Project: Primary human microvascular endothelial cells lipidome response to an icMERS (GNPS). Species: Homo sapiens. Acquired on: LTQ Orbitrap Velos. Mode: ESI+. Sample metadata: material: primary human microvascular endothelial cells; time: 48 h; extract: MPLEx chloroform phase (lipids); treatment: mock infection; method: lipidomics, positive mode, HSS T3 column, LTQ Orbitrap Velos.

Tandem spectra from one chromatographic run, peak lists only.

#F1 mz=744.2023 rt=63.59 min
mz,intensity
147.0653,17
149.0445,56
167.0551,7
184.0729,19
207.0318,9
221.0838,45
223.0627,2
225.0425,25
239.0944,12
266.9980,7
281.0504,100
285.0089,14
299.0609,71
326.9651,12
341.0168,72
344.9756,16
355.0691,43
359.0275,55
400.9846,6
415.0356,56
429.0872,17
460.9482,2
475.0020,6
503.1053,5

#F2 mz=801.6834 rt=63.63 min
mz,intensity
184.0194,100
659.7059,3
660.6424,21
741.6813,4
782.8292,4
783.7448,27

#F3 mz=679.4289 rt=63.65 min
mz,intensity
95.0851,41
103.9919,19
115.8720,19
123.0279,20
149.1304,25
184.0737,23
188.8655,22
240.1707,18
266.2503,26
280.2639,56
281.2650,36
296.3313,27
302.8977,21
324.3539,21
487.3784,20
511.2424,100
530.8664,22
533.9352,20
574.6111,25
605.3821,23
605.4788,19
619.6462,34
622.4016,26
623.4084,87
660.6282,29
660.7014,34
673.9681,21

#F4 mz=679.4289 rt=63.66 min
mz,intensity
511.3281,2
567.2365,27
619.6771,2
622.4885,10
623.3948,100
660.6915,5
661.6526,16
662.4907,5

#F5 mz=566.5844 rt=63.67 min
mz,intensity
95.0851,4
97.1008,2
98.0960,3
109.1009,3
112.1119,3
267.2678,100
268.2716,3
280.2994,12
284.2945,4
294.3151,6
295.3001,3
296.2942,9
296.3308,3
298.3101,4
300.3256,5
310.3099,3
312.3255,20
548.5754,41
549.5789,5
566.5856,24

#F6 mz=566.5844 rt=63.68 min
mz,intensity
267.3040,100
267.9635,3
280.3403,4
282.3349,3
295.3555,4
298.3653,13
548.6815,77
549.5894,10

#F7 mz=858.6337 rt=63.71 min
mz,intensity
91.0537,6
93.0694,7
95.0851,5
105.0694,5
107.0851,5
109.1008,3
117.0696,4
119.0852,6
121.1008,3
131.0852,6
133.1008,5
135.1166,2
145.1008,4
147.1165,3
159.1166,4
171.1162,2
184.0730,20
376.3928,17
385.2729,100
394.4030,2
474.3695,28

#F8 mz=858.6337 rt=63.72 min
mz,intensity
385.2873,17
474.3928,100
475.0164,3
717.7582,3
840.7776,13

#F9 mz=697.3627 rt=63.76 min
mz,intensity
305.2809,8
309.3009,74
310.3246,60
311.3268,30
312.3396,9
323.3541,55
339.9606,11
443.3657,3
529.4305,2
566.7678,19
637.7726,3
638.8190,3
639.7023,3
640.6406,3
641.5820,33
651.8868,2
661.7920,2
669.5285,3
678.1578,3
678.8587,23
679.8453,78
680.5902,100

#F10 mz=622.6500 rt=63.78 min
mz,intensity
300.3372,3
354.4133,4
364.4396,3
562.6115,2
566.4663,5
576.6287,2
577.6437,3
586.6537,4
587.6571,3
590.5853,2
603.7360,3
604.7145,100
605.6805,24

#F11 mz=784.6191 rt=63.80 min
mz,intensity
184.0867,2
292.2934,2
339.2902,12
364.2674,7
367.3180,4
390.2855,100
392.2804,7
393.2938,5
395.3772,29
418.3001,21
421.3515,6
446.3293,86
472.3487,14
474.3617,10
643.5944,31
766.6609,35

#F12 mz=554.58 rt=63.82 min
mz,intensity
201.1268,100
255.2312,53
297.3345,15
309.2769,45
338.3349,8
499.3305,17
535.5990,17
536.5725,9

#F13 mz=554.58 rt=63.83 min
mz,intensity
145.0536,5
155.1768,2
158.1716,3
173.0896,30
201.1284,94
203.2193,3
219.2478,8
243.2725,3
255.2428,33
309.3760,16
479.5484,12
482.5031,2
498.4665,3
499.3538,15
501.5716,11
508.4801,4
519.5113,35
535.7026,7
536.6407,27
537.5739,100

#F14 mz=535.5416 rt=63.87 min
mz,intensity
151.1872,2
177.2295,3
191.1779,2
265.2845,2
281.2376,2
283.3509,3
311.3557,3
353.3805,3
367.3836,4
395.4828,4
409.4501,3
423.3685,2
451.5421,3
475.5247,4
479.3547,5
493.5684,6
499.6053,13
503.3385,11
517.5587,100
518.6107,7
519.2254,11

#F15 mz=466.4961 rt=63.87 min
mz,intensity
298.3099,8
466.4966,100

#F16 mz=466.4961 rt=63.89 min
mz,intensity
298.3243,100
299.2998,12
448.4883,30

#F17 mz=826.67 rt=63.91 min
mz,intensity
184.0366,100
641.6631,4
685.6292,58
766.8823,3
767.6437,7
768.7291,2
808.7878,6

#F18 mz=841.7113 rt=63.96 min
mz,intensity
184.0624,100
656.6796,11
823.8396,30

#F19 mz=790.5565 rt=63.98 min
mz,intensity
124.9995,2
184.0730,100
185.0766,11
186.0772,3
605.5490,13

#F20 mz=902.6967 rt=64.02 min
mz,intensity
184.0208,100
283.3180,2
309.3020,5
592.5143,7
717.6970,6
719.7734,3
761.7104,2
841.7416,4
842.7458,10
843.8259,10
844.9908,2
867.2719,3
870.9527,3
883.9272,6
884.9036,20
885.9894,9

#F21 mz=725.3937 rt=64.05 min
mz,intensity
333.3311,25
339.9743,18
351.3276,100
669.5489,11
706.7188,13
707.8051,32
708.4294,42

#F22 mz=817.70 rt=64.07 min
mz,intensity
184.0866,100
185.0288,27
186.0310,9
632.6268,3
799.7922,29

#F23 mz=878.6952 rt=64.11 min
mz,intensity
184.0362,100
184.9827,3
527.2982,2
564.4073,2
695.6737,3
737.6896,12
819.6191,3
860.7963,8

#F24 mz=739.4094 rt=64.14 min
mz,intensity
339.9923,25
347.3625,28
364.7991,7
365.4012,100
370.3875,7
614.7665,2
615.7115,2
683.4838,3
720.5480,4
722.1914,68

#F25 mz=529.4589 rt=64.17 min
mz,intensity
147.0438,22
165.0542,100
175.1113,7
203.1062,23
204.1378,14
205.1414,4
221.1167,77
259.1685,47
277.1793,3
484.4495,3
485.4534,9

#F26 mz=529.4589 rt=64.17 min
mz,intensity
165.0793,2
175.1366,2
203.1436,4
221.1405,10
259.2111,100
277.2120,8
473.4286,53
484.5522,6
485.5475,8

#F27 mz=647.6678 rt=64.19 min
mz,intensity
137.0911,9
139.1541,4
151.1091,17
165.1586,10
179.1552,8
191.2265,5
193.1722,23
207.1755,7
235.1717,3
289.2249,14
341.3308,11
363.3974,5
379.3734,3
393.4544,3
435.4960,4
487.5560,3
505.6849,3
569.6728,4
585.6793,3
587.7196,6
591.4437,19
601.7299,6
603.5491,6
611.6684,28
615.6904,3
629.6307,100
630.6111,8
647.6622,61

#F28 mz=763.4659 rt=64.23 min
mz,intensity
184.0389,12
322.0327,22
389.4399,37
407.4225,100
578.6679,3
621.7046,3
622.7565,4
745.1265,7
746.4502,42

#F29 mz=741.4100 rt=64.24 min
mz,intensity
251.2614,4
340.0290,12
341.1593,8
342.1056,20
347.3973,25
365.3347,86
370.4515,7
371.3819,16
419.4805,4
467.5108,17
468.5442,25
475.4446,11
476.3890,7
496.5615,6
572.6618,6
615.7555,4
624.8292,23
671.8491,5
682.6816,8
683.7178,13
695.9211,7
705.7313,16
709.7846,9
710.7144,4
722.8040,21
723.7509,100
724.4330,80
735.4207,6

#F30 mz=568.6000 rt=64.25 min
mz,intensity
254.2835,1
267.2677,12
268.2713,16
269.2741,5
282.2785,1
282.3149,1
296.3304,12
297.3334,1
298.3101,1
300.2890,1
300.3253,3
301.3286,1
312.3254,2
522.5593,3
550.5921,3
568.6006,100

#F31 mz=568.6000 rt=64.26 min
mz,intensity
239.2998,3
240.2797,3
268.2894,100
269.2841,12
282.3317,4
295.2883,3
300.3690,19
301.3608,16
302.3438,2
312.3699,14
522.6237,7
549.5864,4
550.6580,21
551.6732,5

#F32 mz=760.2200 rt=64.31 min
mz,intensity
147.0653,26
149.0445,86
184.0730,87
221.0840,56
222.0844,11
223.0802,16
225.0426,31
239.0947,17
281.0504,100
282.0508,38
283.0477,47
299.0610,75
300.0616,23
301.0582,33
341.0168,53
342.0171,30
343.0146,42
344.9750,11
355.0694,38
356.0696,19
357.0663,29
359.0278,44
360.0282,20
361.0252,32
415.0356,34
416.0360,20
417.0345,49
431.0883,13

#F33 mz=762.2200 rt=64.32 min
mz,intensity
147.0653,11
149.0444,36
151.0412,14
184.0728,100
185.0764,10
221.0838,21
222.0840,8
223.0799,13
225.0428,13
281.0504,26
282.0504,16
283.0475,31
284.0480,9
299.0607,19
300.0613,12
301.0583,23
341.0168,11
342.0171,12
343.0146,25
344.0155,9
355.0690,8
357.0668,17
359.0296,9
360.0279,9
361.0250,19
417.0335,21
418.0341,12
419.0315,11

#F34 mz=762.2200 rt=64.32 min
mz,intensity
184.0975,28
281.0526,62
282.0657,46
283.0444,94
284.0345,25
285.0500,19
299.1151,13
300.0833,10
301.0146,17
342.9862,17
357.0576,19
358.0410,8
359.1346,11
417.0463,10
429.1554,13
430.1144,21
431.0997,59
432.1039,31
433.0849,36
503.1368,12
504.1622,23
505.1055,93
506.1089,58
507.0999,100
620.5620,38
621.5894,12
743.7916,9
745.0856,24

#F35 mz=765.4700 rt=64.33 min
mz,intensity
282.2230,5
283.0530,11
284.0176,10
285.1235,9
322.0150,18
322.9857,12
324.0727,16
389.4599,38
390.4620,26
391.4564,33
407.4126,100
408.4642,57
409.4668,79
432.2280,8
433.1305,6
434.1401,6
507.1174,9
508.1529,14
509.1921,10
510.1613,9
580.6710,8
619.7593,8
641.7297,6
667.6165,6
709.6260,16
746.8267,17
747.8751,40
748.5397,68

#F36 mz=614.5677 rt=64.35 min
mz,intensity
204.2086,4
220.2155,3
264.3259,10
284.2551,3
297.3284,4
313.2797,38
341.3647,41
356.8369,2
368.3927,2
384.4330,4
385.4724,7
392.4847,5
399.4461,9
413.4687,5
426.6807,3
497.7075,2
502.3279,4
550.7347,12
551.6838,100
556.7047,4
557.8411,5
558.5614,26
579.6598,78
582.5751,2
595.7573,13
596.7433,31
597.5707,30
598.9216,2

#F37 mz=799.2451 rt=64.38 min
mz,intensity
184.0931,43
185.0952,5
392.3792,5
407.3389,2
427.4428,7
491.4969,2
614.6212,3
615.8030,9
616.7491,3
629.6943,3
643.7242,3
644.7590,3
656.7278,2
657.7173,54
658.7921,37
698.8832,3
699.8042,3
710.7416,3
739.6973,100
740.7780,51
741.7869,4
743.6329,3
753.6699,7
754.8527,3
755.7409,6
763.9868,5
780.8396,28
781.8725,51

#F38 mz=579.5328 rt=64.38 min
mz,intensity
95.0849,51
96.0881,1
97.1006,21
109.1007,38
111.1164,10
123.1164,22
125.1320,4
137.1321,12
151.1476,4
165.1632,3
179.1790,2
221.2260,3
239.2363,15
249.2568,3
267.2673,10
579.5325,100

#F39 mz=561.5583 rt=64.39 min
mz,intensity
95.0850,65
97.1007,49
109.1008,100
111.1164,42
113.0593,19
121.1009,17
123.1165,96
125.1321,23
135.1165,15
137.0960,17
137.1322,84
141.0909,17
149.1320,17
151.1112,13
151.1477,47
155.1065,17
163.1477,17
165.1269,21
165.1634,30
179.1428,17
179.1791,29
183.1376,45
193.1947,15
197.1535,13
207.1738,18
221.1895,15
249.2209,13
543.5483,37

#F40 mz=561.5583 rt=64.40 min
mz,intensity
165.1511,4
207.1809,4
239.1676,4
249.2881,4
253.1648,5
267.2444,5
281.2091,6
295.2686,7
309.2395,8
323.2719,9
333.3453,4
337.3045,10
351.3342,10
365.3492,12
379.3476,13
393.3339,13
407.3736,13
417.4911,4
421.3732,15
435.3999,15
449.4387,11
459.3919,4
463.4301,11
477.4471,17
491.4491,8
515.6029,4
525.6548,9
543.5449,100

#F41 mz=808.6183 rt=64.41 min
mz,intensity
91.0537,20
93.0694,17
95.0850,18
97.0643,5
105.0694,19
107.0851,12
109.1008,9
117.0694,10
119.0851,23
121.1007,15
124.9994,6
129.0543,15
131.0852,13
133.1008,18
135.1166,7
145.1009,7
147.1164,9
157.1009,6
161.1320,6
171.1163,7
184.0729,100
203.1791,16
269.2259,5
350.3771,60
361.2726,37
368.3877,5
389.3035,6
448.3538,28

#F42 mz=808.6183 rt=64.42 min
mz,intensity
361.3071,17
420.2952,5
448.3678,100
449.0098,3
667.6770,3
790.7422,13

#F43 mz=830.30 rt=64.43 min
mz,intensity
184.0513,100
185.0510,16
470.4692,2
645.6754,3
689.7507,6
787.6469,15
811.9901,8
812.8855,8

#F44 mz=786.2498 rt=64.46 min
mz,intensity
184.0491,32
311.3110,3
364.2736,6
365.3025,4
390.2924,17
391.3133,15
392.2964,64
393.2987,69
394.3497,23
395.4072,6
396.4218,5
419.3383,2
420.3454,4
421.3477,6
422.3206,3
446.3320,9
447.3932,13
448.4407,3
472.3265,9
473.3459,13
474.3956,22
475.3873,28
476.3538,5
644.8032,10
645.6414,100
727.7667,2
767.6973,43
768.7461,16

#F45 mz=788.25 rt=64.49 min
mz,intensity
184.0318,76
185.0591,3
393.4058,2
394.3741,3
603.5782,18
645.6879,7
646.7047,100
647.7032,19
751.8010,2
769.8381,19
770.8607,10

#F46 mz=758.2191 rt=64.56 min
mz,intensity
147.0652,19
149.0445,54
167.0549,7
207.0320,9
209.0116,2
221.0838,49
223.0632,4
225.0424,27
239.0944,16
266.9982,6
281.0503,100
285.0089,12
295.1027,3
299.0609,69
324.9855,2
326.9648,11
341.0168,71
344.9753,15
355.0691,45
359.0275,50
400.9826,5
415.0357,54
429.0872,16
460.9502,2
475.0020,7
503.1059,5

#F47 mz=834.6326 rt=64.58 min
mz,intensity
91.0537,12
93.0694,10
95.0850,15
105.0694,9
107.0852,9
109.1010,6
117.0695,6
119.0852,17
121.1008,11
129.0543,12
131.0852,9
133.1009,14
135.1165,5
145.1008,6
147.1165,8
157.1012,6
161.1321,4
171.1169,6
175.1478,5
184.0730,27
185.1319,5
203.1790,20
269.2254,10
361.2727,100
376.3930,33
387.2884,18
394.4014,4
474.3697,51

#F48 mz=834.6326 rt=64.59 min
mz,intensity
361.2781,13
446.3666,2
448.3423,7
474.3749,100
475.0279,3
693.6526,2
816.6649,14

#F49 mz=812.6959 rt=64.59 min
mz,intensity
95.0848,4
109.1006,3
120.9661,2
124.9994,3
184.0729,100
185.0770,3
207.9977,15
227.1271,2
264.2679,7
337.2740,2
338.2788,3
393.2939,2
419.3497,4
420.3541,11
421.3574,7
511.3968,2
605.5489,5
627.5307,4
671.6324,3

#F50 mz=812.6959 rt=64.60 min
mz,intensity
184.0452,8
207.9355,3
392.3003,10
393.3170,13
394.3008,6
419.3809,3
420.3691,5
421.3708,4
473.4819,3
474.4304,4
475.3917,3
476.3948,3
511.4241,10
607.6355,4
627.5720,17
632.6871,18
650.6820,6
670.7746,2
671.6919,48
777.8264,6
794.6954,100
795.4395,5

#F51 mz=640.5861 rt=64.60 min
mz,intensity
156.1377,7
284.2946,7
296.3304,34
310.3089,7
352.3929,56
366.4075,13
380.4232,8
412.4139,100
422.4704,11
426.4292,20
436.4865,20
440.4439,11
450.5036,7
464.5186,8
468.4762,84
482.4918,66
496.5074,21
510.5233,14
524.5387,12
536.5754,7
538.5537,13
552.5701,13
566.5854,19
580.6015,30
594.6171,43
606.6536,14
608.6317,8
622.6481,23
